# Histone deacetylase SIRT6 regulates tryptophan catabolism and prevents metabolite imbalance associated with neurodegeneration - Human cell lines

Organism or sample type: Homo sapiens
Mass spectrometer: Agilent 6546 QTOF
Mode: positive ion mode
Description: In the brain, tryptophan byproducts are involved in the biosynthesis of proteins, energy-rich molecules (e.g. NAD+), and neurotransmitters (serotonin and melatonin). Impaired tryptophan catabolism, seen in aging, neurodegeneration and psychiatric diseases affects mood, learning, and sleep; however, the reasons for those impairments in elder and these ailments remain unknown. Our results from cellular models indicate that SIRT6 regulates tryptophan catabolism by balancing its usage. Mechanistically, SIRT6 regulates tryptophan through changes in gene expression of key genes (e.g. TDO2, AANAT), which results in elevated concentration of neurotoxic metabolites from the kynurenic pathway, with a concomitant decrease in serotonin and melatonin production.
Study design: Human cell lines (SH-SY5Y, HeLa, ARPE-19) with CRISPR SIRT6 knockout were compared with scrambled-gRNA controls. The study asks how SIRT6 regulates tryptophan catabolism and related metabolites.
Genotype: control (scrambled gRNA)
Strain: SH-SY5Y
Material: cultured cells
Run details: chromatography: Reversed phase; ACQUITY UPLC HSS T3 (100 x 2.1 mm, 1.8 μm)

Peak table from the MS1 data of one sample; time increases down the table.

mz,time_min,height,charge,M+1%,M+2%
59.060,17.26,9.4e4,-,-,-
554.462,17.26,9.2e4,1,39,8
710.643,17.26,7.8e4,1,47,29
934.803,17.26,7.7e4,1,57,-
890.776,17.26,7.4e4,1,62,-
892.793,17.26,6.8e4,1,51,22
906.773,17.26,6.6e4,1,58,-
598.488,17.26,6.2e4,1,35,12
240.180,17.26,5.7e4,-,-,-
936.819,17.26,5.5e4,1,58,-
348.347,17.26,5.4e4,1,24,-
960.819,17.26,5.1e4,1,62,-
511.439,17.26,5.0e4,1,23,-
489.356,17.26,4.7e4,1,30,-
958.805,17.26,4.6e4,1,64,-
910.803,17.26,4.1e4,1,68,-
91.123,17.26,3.9e4,-,-,-
237.053,17.26,3.7e4,-,-,-
642.514,17.26,3.6e4,1,40,-
740.674,17.26,3.6e4,1,56,-
930.774,17.26,3.4e4,1,69,-
766.689,17.26,3.0e4,1,52,30
740.638,17.26,2.9e4,1,51,-
950.800,17.26,2.7e4,-,-,-
768.668,17.26,2.6e4,1,51,-
227.025,17.26,2.6e4,-,-,-
754.654,17.26,2.5e4,1,51,-
686.540,17.26,2.5e4,1,45,-
838.747,17.26,2.5e4,1,62,-
951.823,17.26,2.5e4,1,73,-
918.808,17.26,2.4e4,1,50,43
766.654,17.26,2.4e4,1,72,-
794.684,17.26,2.2e4,1,56,-
594.581,17.26,2.1e4,1,50,-
104.024,17.26,2.0e4,-,-,-
850.747,17.26,1.9e4,1,68,39
780.670,17.26,1.9e4,1,69,-
978.831,17.26,1.9e4,1,63,-
920.783,17.26,1.7e4,1,81,77
738.661,17.26,1.7e4,1,50,-
948.786,17.26,1.6e4,1,63,-
684.627,17.26,1.6e4,1,58,-
781.506,17.28,1.4e5,1,43,19
127.100,17.28,5.0e4,-,-,-
908.787,17.28,4.8e4,1,56,-
904.759,17.28,4.2e4,1,64,-
544.456,17.28,3.8e4,1,43,-
962.833,17.28,3.2e4,1,46,-
976.814,17.28,2.6e4,1,57,-
143.154,17.28,2.4e4,-,-,-
748.584,17.28,2.1e4,1,50,-
492.404,17.28,2.0e4,-,-,-
196.154,17.28,1.9e4,-,-,-
925.815,17.28,1.8e4,1,61,-
130.097,17.30,3.3e4,-,-,-
431.384,17.30,3.1e4,-,-,-
284.206,17.30,2.9e4,-,-,-
113.071,17.30,2.3e4,-,-,-
115.123,17.32,4.7e4,-,-,-
176.139,17.32,3.4e4,-,-,-
777.568,17.32,2.2e4,1,51,-
104.107,17.35,5.0e4,-,-,-
789.494,17.35,2.2e4,-,-,-
60.055,17.35,1.6e4,-,-,-
745.468,17.39,3.7e4,1,40,-
173.201,17.39,3.2e4,-,-,-
735.438,17.39,1.6e4,-,-,-
122.096,17.41,1.4e5,1,10,5
701.438,17.41,5.5e4,1,38,-
137.071,17.41,3.3e4,-,-,-
261.131,17.41,2.6e4,-,-,-
691.412,17.41,2.4e4,-,-,-
399.308,17.43,1.1e5,1,29,-
206.894,17.43,3.6e4,-,-,-
410.856,17.43,2.8e4,-,-,-
232.896,17.43,2.8e4,-,-,-
96.922,17.43,2.8e4,-,-,-
208.891,17.43,2.5e4,-,-,-
342.868,17.43,2.5e4,-,-,-
412.853,17.43,2.0e4,-,-,-
344.865,17.43,1.9e4,-,-,-
274.881,17.43,1.9e4,-,-,-
216.923,17.45,1.4e5,-,-,-
355.281,17.45,7.7e4,-,-,-
148.935,17.45,6.5e4,-,-,-
82.945,17.45,5.6e4,-,-,-
217.104,17.45,5.6e4,-,-,-
385.292,17.45,5.0e4,1,26,-
218.920,17.45,4.8e4,-,-,-
561.395,17.45,4.5e4,-,-,-
173.078,17.45,4.4e4,-,-,-
185.115,17.45,4.2e4,-,-,-
657.415,17.45,3.8e4,1,30,-
121.974,17.45,3.4e4,-,-,-
341.266,17.45,3.1e4,1,23,-
478.843,17.45,2.4e4,-,-,-
546.830,17.45,2.2e4,-,-,-
150.932,17.45,2.1e4,-,-,-
614.817,17.45,1.8e4,-,-,-
311.255,17.45,1.8e4,-,-,-
201.232,17.45,1.7e4,-,-,-
352.897,17.47,5.9e4,-,-,-
284.910,17.47,4.5e4,-,-,-
750.790,17.47,1.8e4,-,-,-
286.907,17.47,1.7e4,-,-,-
357.261,17.47,1.7e4,-,-,-
682.803,17.47,1.7e4,-,-,-
132.003,17.49,1.5e5,-,-,-
325.271,17.49,1.4e5,1,22,-
65.013,17.49,5.7e4,-,-,-
420.885,17.49,5.5e4,-,-,-
488.872,17.49,5.0e4,-,-,-
556.859,17.49,4.5e4,-,-,-
624.846,17.49,4.0e4,-,-,-
554.370,17.49,4.0e4,2,54,-
760.821,17.49,3.9e4,-,-,-
692.833,17.49,3.9e4,-,-,-
828.808,17.49,3.3e4,-,-,-
896.795,17.49,3.1e4,-,-,-
964.783,17.49,2.6e4,-,-,-
747.490,17.49,2.5e4,1,50,-
613.389,17.49,2.2e4,-,-,-
987.715,17.49,1.9e4,1,67,-
354.894,17.49,1.9e4,-,-,-
422.882,17.49,1.8e4,-,-,-
490.869,17.49,1.8e4,-,-,-
362.926,17.51,1.4e5,1,7,-
517.349,17.51,1.4e5,1,31,11
294.939,17.51,1.4e5,-,-,-
430.913,17.51,1.3e5,1,9,-
385.271,17.51,1.1e5,1,24,-
498.900,17.51,1.0e5,-,-,-
566.888,17.51,9.5e4,-,-,-
429.297,17.51,8.2e4,1,24,-
634.875,17.51,8.2e4,-,-,-
702.862,17.51,6.8e4,-,-,-
770.850,17.51,5.8e4,-,-,-
838.837,17.51,5.2e4,-,-,-
906.824,17.51,3.9e4,-,-,-
974.812,17.51,3.4e4,-,-,-
310.912,17.51,3.3e4,-,-,-
514.874,17.51,2.8e4,-,-,-
341.245,17.51,2.7e4,-,-,-
650.848,17.51,2.4e4,-,-,-
582.862,17.51,2.4e4,-,-,-
326.876,17.51,2.3e4,-,-,-
786.823,17.51,1.9e4,-,-,-
718.836,17.51,1.8e4,-,-,-
135.003,17.51,1.7e4,-,-,-
990.784,17.51,1.6e4,-,-,-
854.810,17.51,1.6e4,-,-,-
473.323,17.53,9.3e4,1,30,15
106.951,17.53,9.2e4,-,-,-
242.925,17.53,8.4e4,-,-,-
79.990,17.53,6.7e4,-,-,-
378.900,17.53,3.7e4,-,-,-
174.938,17.53,3.4e4,-,-,-
446.887,17.53,3.0e4,-,-,-
364.342,17.55,1.4e5,1,25,-
284.331,17.55,8.5e4,1,19,-
312.362,17.55,8.4e4,-,-,-
258.279,17.55,4.1e4,-,-,-
165.113,17.55,3.7e4,-,-,-
194.154,17.55,3.5e4,-,-,-
391.341,17.55,2.1e4,-,-,-
162.907,17.55,1.8e4,-,-,-
230.248,17.55,1.8e4,-,-,-
347.315,17.55,1.7e4,-,-,-
177.135,17.58,1.1e5,-,-,-
257.147,17.58,9.7e4,-,-,-
59.060,17.58,9.2e4,-,-,-
663.453,17.58,6.4e4,1,44,12
141.113,17.58,5.9e4,-,-,-
904.589,17.58,5.8e4,1,61,17
176.139,17.58,5.5e4,1,21,-
628.498,17.58,5.3e4,-,-,-
131.037,17.58,5.1e4,-,-,-
194.117,17.58,4.8e4,-,-,-
931.527,17.58,4.5e4,1,54,19
829.482,17.58,3.8e4,-,-,-
672.524,17.58,2.9e4,1,41,-
798.508,17.58,2.4e4,1,64,-
298.347,17.58,2.4e4,-,-,-
174.017,17.58,2.3e4,-,-,-
824.527,17.58,2.1e4,1,46,-
253.140,17.58,2.0e4,-,-,-
113.071,17.58,2.0e4,-,-,-
855.497,17.58,1.8e4,-,-,-
851.464,17.58,1.7e4,1,51,-
716.549,17.58,1.7e4,1,56,-
680.479,17.60,1.1e5,1,51,11
438.378,17.60,7.2e4,1,24,-
482.404,17.60,6.8e4,1,31,-
394.352,17.60,6.5e4,1,28,-
526.430,17.60,5.9e4,1,33,-
570.457,17.60,4.8e4,1,32,-
139.050,17.60,4.7e4,-,-,-
720.553,17.60,4.2e4,1,47,-
468.389,17.60,4.0e4,1,30,-
424.363,17.60,3.8e4,1,26,-
802.513,17.60,3.8e4,1,59,-
350.326,17.60,3.3e4,1,22,-
614.483,17.60,3.1e4,1,35,-
556.441,17.60,2.4e4,1,48,-
195.122,17.60,2.0e4,-,-,-
600.467,17.60,1.9e4,-,-,-
512.415,17.62,3.5e4,1,33,-
380.336,17.62,3.4e4,1,21,-
116.107,17.62,3.3e4,-,-,-
549.415,17.62,3.0e4,2,54,-
658.509,17.62,2.0e4,1,49,-
931.734,17.64,5.1e4,1,63,27
551.893,17.64,4.3e4,2,59,-
905.719,17.64,3.2e4,1,64,31
957.751,17.64,2.0e4,1,75,-
368.424,17.64,2.0e4,-,-,-
272.258,17.66,4.4e4,-,-,-
294.240,17.66,2.6e4,-,-,-
826.458,17.66,1.8e4,1,64,-
120.066,17.68,6.0e4,-,-,-
804.477,17.68,5.0e4,1,55,-
725.508,17.68,4.0e4,1,46,17
890.749,17.68,3.7e4,1,35,-
806.491,17.68,3.3e4,1,58,-
144.990,17.68,2.6e4,-,-,-
191.040,17.68,1.9e4,-,-,-
103.956,17.70,5.3e4,-,-,-
173.201,17.70,4.9e4,-,-,-
140.076,17.70,3.3e4,-,-,-
123.092,17.70,2.7e4,-,-,-
742.537,17.70,1.9e4,-,-,-
856.502,17.70,1.8e4,1,57,-
754.463,17.70,1.8e4,-,-,-
105.954,17.72,2.4e4,-,-,-
690.506,17.72,2.2e4,1,50,-
830.486,17.72,1.8e4,-,-,-
810.524,17.72,1.7e4,1,52,-
862.554,17.72,1.7e4,1,55,-
812.540,17.74,1.3e5,1,48,15
148.060,17.74,1.2e5,1,8,-
909.545,17.74,9.1e4,1,54,18
782.495,17.74,8.5e4,1,49,-
784.512,17.74,5.9e4,1,47,-
834.522,17.74,4.1e4,1,53,-
504.359,17.74,3.7e4,1,35,-
352.054,17.74,3.3e4,-,-,-
840.573,17.74,3.2e4,1,49,-
788.542,17.74,3.2e4,1,49,-
732.480,17.74,2.9e4,1,48,27
169.058,17.74,2.9e4,-,-,-
106.049,17.74,2.6e4,-,-,-
687.543,17.74,2.4e4,1,46,-
836.540,17.74,2.3e4,1,57,-
758.495,17.74,2.2e4,1,46,-
703.537,17.74,2.1e4,1,47,-
746.567,17.74,2.0e4,1,55,-
718.536,17.74,1.9e4,1,46,-
760.509,17.74,1.7e4,1,52,-
859.529,17.74,1.7e4,1,69,-
330.073,17.76,9.9e4,1,15,6
130.050,17.76,3.9e4,-,-,-
780.550,17.76,3.2e4,1,52,-
716.521,17.76,2.9e4,1,55,-
887.562,17.76,2.8e4,1,55,-
689.558,17.76,2.8e4,1,44,-
754.534,17.76,2.5e4,1,51,-
222.954,17.76,1.9e4,-,-,-
76.039,17.76,1.9e4,-,-,-
481.284,17.76,1.8e4,-,-,-
124.087,17.78,1.4e5,1,8,-
100.112,17.78,6.1e4,-,-,-
182.962,17.78,5.2e4,-,-,-
835.665,17.78,4.0e4,1,53,25
627.534,17.78,1.9e4,1,48,-
762.526,17.78,1.7e4,-,-,-
265.112,17.80,9.2e4,1,14,-
134.045,17.80,2.5e4,-,-,-
158.165,17.83,3.0e4,-,-,-
639.223,17.83,2.3e4,-,-,-
732.552,17.83,2.2e4,1,53,-
813.683,17.85,4.1e4,1,52,28
938.458,17.85,3.5e4,-,-,-
758.568,17.85,3.4e4,-,-,-
801.904,17.87,1.3e5,2,87,-
380.209,17.87,6.9e4,1,20,36
284.910,17.87,4.0e4,-,-,-
211.946,17.87,3.5e4,-,-,-
938.948,17.87,3.0e4,2,103,-
286.906,17.87,1.8e4,-,-,-
113.017,17.89,1.4e5,-,-,-
291.889,17.89,1.2e5,1,10,77
98.961,17.89,1.1e5,-,-,-
101.965,17.89,9.8e4,-,-,-
332.916,17.89,8.4e4,-,-,-
142.991,17.89,7.8e4,-,-,-
334.911,17.89,7.0e4,-,-,-
226.012,17.89,6.6e4,-,-,-
176.953,17.89,6.0e4,-,-,-
74.033,17.89,6.0e4,-,-,-
74.531,17.89,5.2e4,-,-,-
100.957,17.89,4.5e4,-,-,-
202.996,17.89,4.4e4,-,-,-
93.005,17.89,4.3e4,-,-,-
126.968,17.89,3.6e4,-,-,-
147.952,17.89,3.6e4,-,-,-
144.957,17.89,3.6e4,-,-,-
295.881,17.89,3.4e4,-,-,-
423.743,17.89,3.2e4,2,49,-
952.463,17.89,3.1e4,2,110,-
322.887,17.89,3.0e4,-,-,-
94.045,17.89,3.0e4,-,-,-
71.492,17.89,2.7e4,-,-,-
324.883,17.89,2.6e4,-,-,-
99.512,17.89,2.4e4,-,-,-
228.007,17.89,2.4e4,-,-,-
336.908,17.89,2.3e4,-,-,-
223.997,17.89,1.8e4,-,-,-
169.046,17.89,1.7e4,-,-,-
82.537,17.89,1.7e4,-,-,-
444.256,17.89,1.7e4,2,65,-
424.741,17.89,1.7e4,2,47,-
829.864,17.89,1.6e4,2,97,-
124.964,17.91,1.4e5,-,-,-
93.503,17.91,1.4e5,-,-,-
112.519,17.91,1.2e5,-,-,-
174.957,17.91,8.8e4,-,-,-
71.990,17.91,6.7e4,-,-,-
126.960,17.91,5.7e4,-,-,-
138.980,17.91,5.5e4,-,-,-
53.018,17.91,4.7e4,-,-,-
114.017,17.91,4.3e4,-,-,-
534.938,17.91,2.3e4,3,81,-
72.990,17.91,2.3e4,-,-,-
115.964,17.91,2.1e4,-,-,-
139.988,17.91,2.0e4,-,-,-
843.880,17.91,1.8e4,2,83,-
815.920,17.93,1.4e5,2,82,-
837.914,17.93,3.0e4,2,101,-
288.892,17.93,2.3e4,-,-,-
84.960,17.95,3.1e4,-,-,-
544.283,17.95,2.7e4,3,91,-
745.364,17.95,2.5e4,2,73,-
829.929,17.95,2.0e4,2,85,-
156.077,17.95,1.9e4,-,-,-
110.008,17.97,1.1e5,-,-,-
195.993,17.97,7.8e4,1,17,-
82.022,17.97,6.5e4,-,-,-
102.034,17.97,6.1e4,-,-,-
806.934,17.97,5.5e4,2,80,-
109.522,17.97,4.9e4,-,-,-
171.959,17.97,4.3e4,-,-,-
792.918,17.97,4.3e4,2,77,-
154.967,17.97,4.3e4,-,-,-
87.509,17.97,3.5e4,-,-,-
814.422,17.97,3.0e4,2,90,-
68.495,17.97,3.0e4,-,-,-
800.406,17.97,2.6e4,2,75,-
83.517,17.97,2.4e4,-,-,-
110.509,17.97,1.9e4,-,-,-
130.522,17.99,1.9e4,-,-,-
947.453,18.01,4.6e4,2,98,-
800.950,18.01,4.5e4,-,-,-
810.945,18.01,1.8e4,2,76,-
811.953,18.03,7.4e4,2,79,-
708.398,18.03,5.8e4,2,79,-
788.964,18.03,5.8e4,-,-,-
882.967,18.03,3.5e4,2,93,-
820.957,18.03,2.2e4,2,71,-
534.963,18.03,1.8e4,3,80,-
945.951,18.03,1.6e4,-,-,-
184.073,18.06,6.1e4,-,-,-
892.979,18.06,5.4e4,2,85,-
966.979,18.06,4.5e4,-,-,-
924.502,18.06,3.4e4,2,85,-
891.971,18.06,2.7e4,2,78,-
789.466,18.06,2.5e4,-,-,-
588.981,18.06,2.1e4,3,81,-
541.638,18.06,2.1e4,3,78,-
631.971,18.06,1.9e4,3,96,-
910.486,18.06,1.9e4,-,-,-
801.971,18.06,1.8e4,2,81,-
366.139,18.08,1.2e5,1,17,-
787.960,18.08,1.1e5,2,84,-
773.944,18.08,7.1e4,2,87,-
801.451,18.08,3.5e4,2,146,-
938.966,18.08,2.8e4,2,62,-
994.518,18.08,2.3e4,2,98,-
204.086,18.08,2.3e4,-,-,-
865.440,18.08,2.1e4,2,87,-
949.455,18.08,2.1e4,2,68,-
890.964,18.08,1.9e4,2,81,-
705.026,18.08,1.8e4,-,-,-
152.477,18.10,2.5e4,-,-,-
745.250,18.10,2.3e4,-,-,-
930.482,18.12,3.4e4,1,69,-
348.070,18.12,3.3e4,-,-,-
920.997,18.12,3.0e4,-,-,-
149.988,18.14,8.4e4,1,14,-
967.481,18.14,3.6e4,2,78,-
890.655,18.14,3.4e4,1,56,-
